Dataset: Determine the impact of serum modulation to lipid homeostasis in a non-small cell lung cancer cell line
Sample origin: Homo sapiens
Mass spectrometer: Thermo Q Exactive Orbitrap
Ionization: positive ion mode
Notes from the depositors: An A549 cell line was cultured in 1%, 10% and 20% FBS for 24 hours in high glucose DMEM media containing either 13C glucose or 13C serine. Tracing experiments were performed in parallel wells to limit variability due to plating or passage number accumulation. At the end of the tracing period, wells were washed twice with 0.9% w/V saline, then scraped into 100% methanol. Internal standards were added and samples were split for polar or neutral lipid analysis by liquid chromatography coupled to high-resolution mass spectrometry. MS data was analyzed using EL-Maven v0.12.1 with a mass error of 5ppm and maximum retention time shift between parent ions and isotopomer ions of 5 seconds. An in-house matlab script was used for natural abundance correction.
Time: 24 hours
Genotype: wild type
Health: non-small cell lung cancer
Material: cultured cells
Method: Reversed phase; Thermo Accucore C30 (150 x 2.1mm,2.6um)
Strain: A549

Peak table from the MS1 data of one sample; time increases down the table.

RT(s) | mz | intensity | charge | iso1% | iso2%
1426 | 882.750 | 8.5e5 | 1 | 60 | -
1426 | 898.725 | 1.9e5 | 1 | 65 | -
1426 | 922.725 | 1.4e5 | 1 | 72 | -
1426 | 248.059 | 1.4e5 | - | - | -
1426 | 949.845 | 1.2e5 | - | - | -
1426 | 638.626 | 1.2e5 | - | - | -
1427 | 864.822 | 9.3e5 | - | - | -
1427 | 860.748 | 4.5e5 | 1 | 64 | 97
1427 | 872.708 | 3.1e5 | 1 | 48 | 45
1427 | 854.728 | 2.7e5 | 1 | 68 | -
1427 | 867.771 | 1.5e5 | - | - | -
1427 | 851.250 | 1.3e5 | - | - | -
1427 | 888.443 | 1.2e5 | - | - | -
1427 | 556.441 | 1.1e5 | - | - | -
1427 | 869.698 | 1.1e5 | - | - | -
1427 | 301.179 | 1.1e5 | - | - | -
1427 | 465.216 | 1.1e5 | - | - | -
1427 | 578.511 | 3.6e5 | 1 | 43 | -
1427 | 945.831 | 1.9e5 | - | - | -
1427 | 873.852 | 1.8e5 | - | - | -
1427 | 868.775 | 1.7e5 | 1 | 67 | 77
1427 | 843.762 | 1.3e5 | - | - | -
1427 | 944.765 | 1.3e5 | - | - | -
1427 | 372.319 | 1.2e5 | - | - | -
1428 | 869.839 | 5.2e5 | 1 | 51 | 67
1428 | 515.289 | 5.0e5 | - | - | -
1428 | 864.761 | 4.0e5 | 1 | 58 | 83
1428 | 947.837 | 1.8e5 | 1 | 55 | -
1428 | 993.848 | 1.2e5 | - | - | -
1428 | 590.228 | 1.1e5 | - | - | -
1429 | 845.831 | 5.6e5 | 1 | 52 | -
1429 | 853.726 | 4.5e5 | - | - | -
1429 | 836.739 | 3.8e5 | 1 | 59 | 101
1429 | 552.497 | 3.5e5 | 1 | 41 | -
1429 | 936.800 | 2.8e5 | 1 | 84 | -
1429 | 984.797 | 2.7e5 | - | - | -
1429 | 1057.879 | 2.7e5 | 1 | 65 | 79
1429 | 846.772 | 1.5e5 | - | - | -
1429 | 878.729 | 1.5e5 | - | - | -
1429 | 581.531 | 1.4e5 | - | - | -
1429 | 778.230 | 1.2e5 | - | - | -
1429 | 1052.863 | 1.1e5 | - | - | -
1429 | 840.752 | 3.6e5 | 1 | 50 | -
1429 | 834.733 | 3.0e5 | 1 | 85 | -
1429 | 1055.872 | 2.4e5 | 1 | 83 | -
1429 | 558.517 | 1.3e5 | - | - | -
1429 | 600.467 | 1.1e5 | - | - | -
1430 | 830.720 | 4.8e5 | 1 | 68 | 54
1430 | 827.710 | 2.6e5 | 1 | 54 | 40
1430 | 938.812 | 2.1e5 | - | - | -
1430 | 844.766 | 2.0e5 | - | - | -
1430 | 556.510 | 1.3e5 | - | - | -
1430 | 443.340 | 1.0e5 | - | - | -
1430 | 1205.331 | 5.2e5 | 1 | 44 | -
1430 | 847.837 | 3.7e5 | 1 | 44 | 62
1430 | 986.803 | 2.1e5 | 1 | 72 | -
1430 | 912.800 | 1.9e5 | - | - | -
1431 | 915.810 | 6.6e5 | 1 | 60 | 55
1431 | 580.528 | 2.8e5 | - | - | -
1431 | 842.759 | 2.7e5 | - | - | -
1431 | 549.487 | 1.5e5 | - | - | -
1431 | 813.795 | 7.6e5 | 1 | 46 | 87
1431 | 913.795 | 4.5e5 | 1 | 62 | -
1431 | 908.766 | 3.7e5 | - | - | -
1431 | 985.801 | 1.7e5 | - | - | -
1431 | 905.755 | 1.7e5 | - | - | -
1431 | 964.801 | 1.7e5 | - | - | -
1431 | 714.601 | 1.2e5 | - | - | -
1431 | 981.786 | 1.2e5 | - | - | -
1431 | 892.805 | 1.2e5 | - | - | -
1431 | 575.501 | 1.2e5 | - | - | -
1432 | 805.768 | 8.8e5 | 1 | 60 | 105
1432 | 799.748 | 7.5e5 | 1 | 66 | 64
1432 | 803.761 | 6.9e5 | 1 | 61 | -
1432 | 817.809 | 4.8e5 | 1 | 53 | 71
1432 | 960.787 | 3.9e5 | 1 | 52 | 52
1432 | 1205.831 | 2.8e5 | 2 | 80 | -
1432 | 821.822 | 2.8e5 | 1 | 46 | 58
1432 | 989.875 | 2.5e5 | 1 | 60 | 57
1432 | 762.411 | 2.5e5 | - | - | -
1432 | 921.825 | 1.9e5 | 1 | 57 | 71
1432 | 974.755 | 1.8e5 | 1 | 70 | 62
1432 | 956.773 | 1.4e5 | - | - | -
1432 | 778.229 | 1.1e5 | - | - | -
1432 | 358.367 | 1.1e5 | - | - | -
1432 | 763.594 | 1.0e5 | - | - | -
1433 | 809.782 | 9.1e5 | 1 | 54 | 87
1433 | 1202.832 | 3.1e5 | 2 | 212 | -
1433 | 957.777 | 1.4e5 | - | - | -
1433 | 523.471 | 1.2e5 | - | - | -
1434 | 891.841 | 3.1e5 | 1 | 52 | -
1434 | 945.870 | 2.4e5 | 1 | 61 | -
1434 | 890.776 | 1.5e5 | - | - | -
1434 | 948.739 | 1.4e5 | - | - | -
1434 | 224.063 | 1.3e5 | - | - | -
1434 | 893.809 | 1.2e5 | - | - | -
1434 | 588.353 | 1.1e5 | - | - | -
1434 | 804.705 | 1.1e5 | - | - | -
1434 | 941.857 | 5.9e5 | 1 | 53 | 60
1434 | 940.854 | 5.0e5 | - | - | -
1434 | 884.757 | 2.9e5 | 1 | 58 | 55
1434 | 801.693 | 2.2e5 | 1 | 64 | -
1434 | 895.815 | 1.2e5 | - | - | -
1435 | 938.786 | 1.4e5 | - | - | -
1435 | 537.165 | 1.1e5 | - | - | -
1436 | 893.848 | 1.6e5 | 1 | 60 | 72
1436 | 888.769 | 1.6e5 | - | - | -
1436 | 1007.863 | 6.3e5 | 1 | 57 | 41
1436 | 947.877 | 1.6e5 | - | - | -
1440 | 843.793 | 1.3e5 | 1 | 62 | -
1440 | 841.786 | 1.2e5 | - | - | -
1441 | 1239.338 | 1.1e5 | 2 | 225 | -
1442 | 967.842 | 3.5e5 | 1 | 71 | 79
1442 | 944.835 | 2.0e5 | - | - | -
1443 | 909.770 | 2.3e5 | - | - | -
1443 | 964.832 | 1.3e5 | - | - | -
1443 | 541.291 | 1.2e5 | - | - | -
1443 | 813.765 | 1.1e5 | - | - | -
1443 | 996.867 | 1.0e5 | - | - | -
1444 | 914.761 | 2.2e5 | 1 | 74 | -
1444 | 949.854 | 1.1e5 | - | - | -
1444 | 941.827 | 6.9e5 | 1 | 63 | -
1444 | 594.550 | 1.8e5 | - | - | -
1444 | 985.801 | 1.6e5 | - | - | -
1444 | 947.846 | 1.2e5 | - | - | -
1446 | 943.831 | 3.7e5 | - | - | -
1446 | 896.766 | 2.2e5 | - | - | -
1446 | 1057.889 | 1.8e5 | 1 | 77 | -
1447 | 888.801 | 5.5e5 | 1 | 67 | 37
1447 | 1011.877 | 1.3e5 | - | - | -
1447 | 588.316 | 1.2e5 | - | - | -
1447 | 870.750 | 2.8e5 | 1 | 67 | 47
1447 | 1059.895 | 2.4e5 | 1 | 69 | 66
1447 | 995.864 | 1.6e5 | - | - | -
1447 | 1028.862 | 1.1e5 | - | - | -
1448 | 867.742 | 1.4e5 | - | - | -
1448 | 413.120 | 1.0e5 | - | - | -
1448 | 869.809 | 7.1e5 | 1 | 70 | -
1448 | 568.533 | 6.8e5 | 1 | 36 | -
1448 | 840.795 | 5.8e5 | - | - | -
1448 | 875.828 | 4.8e5 | 1 | 52 | 55
1448 | 1033.879 | 3.0e5 | 1 | 64 | 70
1448 | 1013.883 | 1.4e5 | - | - | -
1448 | 879.841 | 1.2e5 | - | - | -
1448 | 301.179 | 1.1e5 | - | - | -
1449 | 871.815 | 8.1e5 | 1 | 63 | 96
1449 | 862.730 | 5.1e5 | 1 | 50 | 18
1449 | 556.534 | 2.4e5 | - | - | -
1449 | 908.234 | 1.1e5 | - | - | -
1449 | 974.755 | 2.3e5 | - | - | -
1449 | 940.775 | 1.5e5 | - | - | -
1449 | 994.860 | 1.4e5 | - | - | -
1449 | 878.837 | 1.2e5 | - | - | -
1449 | 984.273 | 1.0e5 | - | - | -
1450 | 958.781 | 8.4e5 | 1 | 56 | -
1450 | 968.877 | 2.1e5 | - | - | -
1450 | 966.808 | 1.6e5 | 1 | 59 | 72
1450 | 976.765 | 1.5e5 | - | - | -
1451 | 849.812 | 4.6e5 | 1 | 51 | 58
1451 | 960.792 | 4.6e5 | - | - | -
1451 | 955.772 | 3.0e5 | 1 | 65 | 53
1451 | 857.838 | 1.1e5 | - | - | -
1451 | 971.887 | 1.1e5 | - | - | -
1451 | 836.770 | 6.2e5 | 1 | 64 | 40
1451 | 845.798 | 6.1e5 | 1 | 63 | 99
1451 | 934.781 | 5.4e5 | 1 | 59 | 60
1451 | 993.857 | 1.7e5 | - | - | -
1451 | 931.772 | 1.5e5 | - | - | -
1451 | 975.759 | 1.4e5 | - | - | -
1451 | 951.760 | 1.4e5 | 1 | 66 | -
1452 | 853.826 | 2.2e5 | 1 | 53 | 64
1452 | 1276.352 | 2.6e5 | 2 | 125 | -
1452 | 844.735 | 1.4e5 | - | - | -
1453 | 945.873 | 3.4e5 | 1 | 53 | 90
1453 | 844.795 | 2.1e5 | - | - | -
1453 | 942.804 | 1.9e5 | 1 | 48 | 82
1453 | 941.861 | 9.5e5 | 1 | 54 | 64
1453 | 932.767 | 3.7e5 | 1 | 88 | -
1453 | 938.791 | 2.0e5 | 1 | 77 | 109
1453 | 970.852 | 1.6e5 | 1 | 73 | -
1453 | 912.779 | 1.2e5 | - | - | -
1453 | 948.740 | 1.2e5 | 1 | 78 | -
1453 | 916.793 | 1.2e5 | - | - | -
1454 | 913.845 | 9.4e5 | 1 | 59 | 72
1454 | 917.858 | 3.5e5 | 1 | 46 | -
1454 | 813.764 | 2.3e5 | 1 | 56 | 40
1454 | 901.844 | 1.2e5 | - | - | -
1454 | 914.786 | 1.1e5 | - | - | -
1454 | 783.753 | 1.0e5 | - | - | -
1455 | 810.754 | 1.0e6 | 1 | 54 | -
1455 | 888.747 | 4.0e5 | 1 | 60 | 21
1455 | 897.830 | 1.7e5 | 1 | 69 | 96
1455 | 821.791 | 1.3e5 | 1 | 65 | 86
1455 | 815.709 | 1.2e5 | - | - | -
1455 | 923.879 | 1.1e5 | - | - | -
1455 | 896.853 | 1.3e5 | - | - | -
1455 | 819.783 | 1.2e5 | - | - | -
1456 | 594.550 | 3.6e5 | 1 | 43 | -
1456 | 942.834 | 1.2e5 | - | - | -
1456 | 893.817 | 2.0e5 | 1 | 78 | 59
